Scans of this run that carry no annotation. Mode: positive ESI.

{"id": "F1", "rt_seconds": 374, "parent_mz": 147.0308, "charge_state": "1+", "mass": [64.9275, 88.9523, 97.0074, 105.9537, 111.9947, 119.0855, 122.0191, 123.9643, 124.0149, 142.0251], "relInt": [1521, 248, 313, 429, 249, 303, 878, 8354, 9999, 1678]}

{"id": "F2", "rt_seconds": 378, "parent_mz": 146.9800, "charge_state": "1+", "mass": [56.9651, 64.9276, 64.9550, 97.0076, 102.9895, 105.9536, 122.0190, 123.9644, 124.0149, 142.0255], "relInt": [263, 1697, 248, 1001, 312, 352, 976, 9135, 9999, 1622]}

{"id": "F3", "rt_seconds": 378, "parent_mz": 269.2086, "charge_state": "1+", "mass": [79.9296, 80.9478, 155.1982, 169.9274, 201.0473, 269.2085], "relInt": [550, 1391, 619, 521, 546, 9999]}

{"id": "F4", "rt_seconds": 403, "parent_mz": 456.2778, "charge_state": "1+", "mass": [80.9479, 397.2412, 415.2517, 416.2548, 433.2625, 434.2655, 451.2730, 452.2769], "relInt": [4133, 779, 2815, 479, 9999, 1631, 8144, 1247]}

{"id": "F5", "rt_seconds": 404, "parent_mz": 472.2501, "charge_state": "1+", "mass": [91.0211, 409.1798, 411.1993, 413.2128, 431.2244, 432.2276, 449.2346, 450.2363, 467.2461], "relInt": [335, 641, 905, 2112, 9330, 550, 9999, 489, 3186]}

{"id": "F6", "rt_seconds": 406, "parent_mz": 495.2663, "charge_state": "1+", "mass": [409.1828, 411.1972, 413.2144, 429.2144, 431.2245, 432.2281, 449.2343, 450.2393, 467.2451, 472.2489], "relInt": [889, 1838, 2741, 640, 7572, 460, 9999, 1188, 3413, 1056]}

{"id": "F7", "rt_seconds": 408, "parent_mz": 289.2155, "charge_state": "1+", "mass": [90.9766, 124.0858, 136.8289, 166.0985, 220.9353, 224.8952, 242.9064, 254.8870, 263.8786, 289.2168], "relInt": [9999, 700, 738, 914, 1255, 812, 1070, 629, 665, 729]}

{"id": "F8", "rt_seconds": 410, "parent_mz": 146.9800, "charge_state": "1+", "mass": [64.9277, 92.0180, 97.0076, 105.9537, 119.0851, 122.0192, 123.9643, 124.0149, 142.0255, 146.9800], "relInt": [1835, 322, 291, 784, 249, 296, 9999, 5576, 902, 296]}

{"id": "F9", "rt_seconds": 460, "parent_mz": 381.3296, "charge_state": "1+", "mass": [129.0479, 145.0431, 239.8614, 356.8729, 381.3299], "relInt": [1598, 2275, 436, 337, 9999]}

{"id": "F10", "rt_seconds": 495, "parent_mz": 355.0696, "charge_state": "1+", "mass": [79.0212, 91.0574, 93.0366, 95.0157, 117.0729, 131.0885, 285.0091, 308.9002, 331.3023, 355.0707], "relInt": [2286, 9999, 2265, 3684, 2326, 1157, 3318, 887, 883, 2956]}

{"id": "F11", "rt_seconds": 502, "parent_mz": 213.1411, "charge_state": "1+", "mass": [88.0757, 90.9032, 131.9296, 145.0422, 148.9439, 149.9404, 167.9510, 172.9566, 195.1309, 213.1417], "relInt": [838, 1066, 3076, 824, 307, 9999, 1010, 745, 706, 2649]}

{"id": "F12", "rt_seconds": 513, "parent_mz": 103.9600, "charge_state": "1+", "mass": [58.0656, 62.9295], "relInt": [1334, 9999]}

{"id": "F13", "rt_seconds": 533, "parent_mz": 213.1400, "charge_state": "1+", "mass": [83.0855, 88.0755, 90.9033, 129.0477, 131.9296, 145.0424, 149.9403, 167.9512, 172.9561, 213.1416], "relInt": [381, 875, 1030, 898, 2529, 1070, 9999, 1141, 705, 3349]}

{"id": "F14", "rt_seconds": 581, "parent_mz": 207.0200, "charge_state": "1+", "mass": [115.9641, 116.9720, 133.9746, 142.9750, 156.9906, 165.9906, 184.0014], "relInt": [9999, 484, 4926, 263, 377, 569, 1670]}

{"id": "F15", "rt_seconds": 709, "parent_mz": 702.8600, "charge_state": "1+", "mass": [90.9767, 158.9642, 226.9515, 294.9373, 362.9270], "relInt": [4260, 3991, 9999, 292, 1877]}

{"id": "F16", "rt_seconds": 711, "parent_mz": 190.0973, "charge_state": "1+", "mass": [87.1030, 107.0604, 108.0557, 148.0870, 149.0712, 149.0823, 150.1024, 172.0873, 173.0820, 190.0943], "relInt": [374, 2402, 743, 6034, 546, 1414, 430, 1749, 768, 9999]}

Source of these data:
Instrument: Q Exactive
Study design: Reference standards of bile acids and related lipids were analysed by LC-MS/MS to build a spectral library. Runs are individual standards, standard mixes, blanks and washes, so no biological comparison is designed.
This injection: run type: standard; method: C18 reverse phase, positive ESI, Q Exactive; material: lithocholic acid
Study: ONR Primary Bile acids
